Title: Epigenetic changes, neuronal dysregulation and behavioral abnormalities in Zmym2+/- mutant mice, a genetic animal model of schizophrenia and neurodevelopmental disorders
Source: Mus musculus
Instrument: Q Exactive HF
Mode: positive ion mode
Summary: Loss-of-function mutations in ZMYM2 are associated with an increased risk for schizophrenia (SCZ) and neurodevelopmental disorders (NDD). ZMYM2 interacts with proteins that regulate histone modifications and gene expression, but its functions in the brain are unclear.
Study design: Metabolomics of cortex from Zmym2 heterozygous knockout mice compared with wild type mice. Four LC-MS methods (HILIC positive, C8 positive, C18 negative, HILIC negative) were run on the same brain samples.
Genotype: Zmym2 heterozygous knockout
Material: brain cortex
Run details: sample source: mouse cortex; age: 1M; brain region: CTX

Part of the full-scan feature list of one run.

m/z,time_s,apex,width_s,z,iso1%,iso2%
186.222,314,4.7e5,3,-,-,-
175.002,314,3.9e5,1,-,-,-
230.140,314,2.5e5,21,-,-,-
159.028,315,1.7e6,1,-,-,-
108.081,315,3.1e5,46,-,-,-
140.107,315,4.4e5,3,-,-,-
100.076,315,2.2e6,2,-,-,-
196.170,315,1.0e6,3,-,-,-
123.056,316,9.6e5,2,-,-,-
124.087,316,1.7e6,4,-,-,-
291.070,316,2.7e6,6,-,-,-
125.071,316,2.6e6,6,1,7,-
307.044,316,1.8e6,22,-,-,-
146.980,316,6.8e5,5,-,-,-
263.074,316,3.4e5,9,-,-,-
198.185,317,1.7e6,2,-,-,-
144.982,317,1.5e6,6,-,-,-
385.273,317,3.4e5,3,1,27,-
123.056,317,1.0e6,3,-,-,-
158.027,317,7.0e5,7,1,5,7
175.002,317,6.0e5,6,-,-,-
257.074,317,3.2e5,6,1,13,-
300.201,317,2.1e6,6,1,13,1
283.175,317,9.5e5,6,-,-,-
166.098,317,6.4e5,3,-,-,-
292.073,317,3.3e5,17,-,-,-
125.071,318,2.6e6,2,-,-,-
159.028,318,2.1e6,5,1,6,-
144.982,318,1.7e6,1,-,-,-
196.170,318,9.8e5,2,-,-,-
186.222,318,4.2e5,1,-,-,-
148.061,318,4.2e5,6,-,-,-
494.566,319,5.4e5,3,1,36,6
118.065,319,4.2e5,8,-,-,-
198.185,319,1.6e6,2,-,-,-
146.980,319,8.1e5,3,-,-,-
123.092,319,2.9e5,2,-,-,-
144.982,320,1.8e6,3,1,5,48
196.170,320,9.5e5,3,-,-,-
148.060,320,5.2e5,3,-,-,-
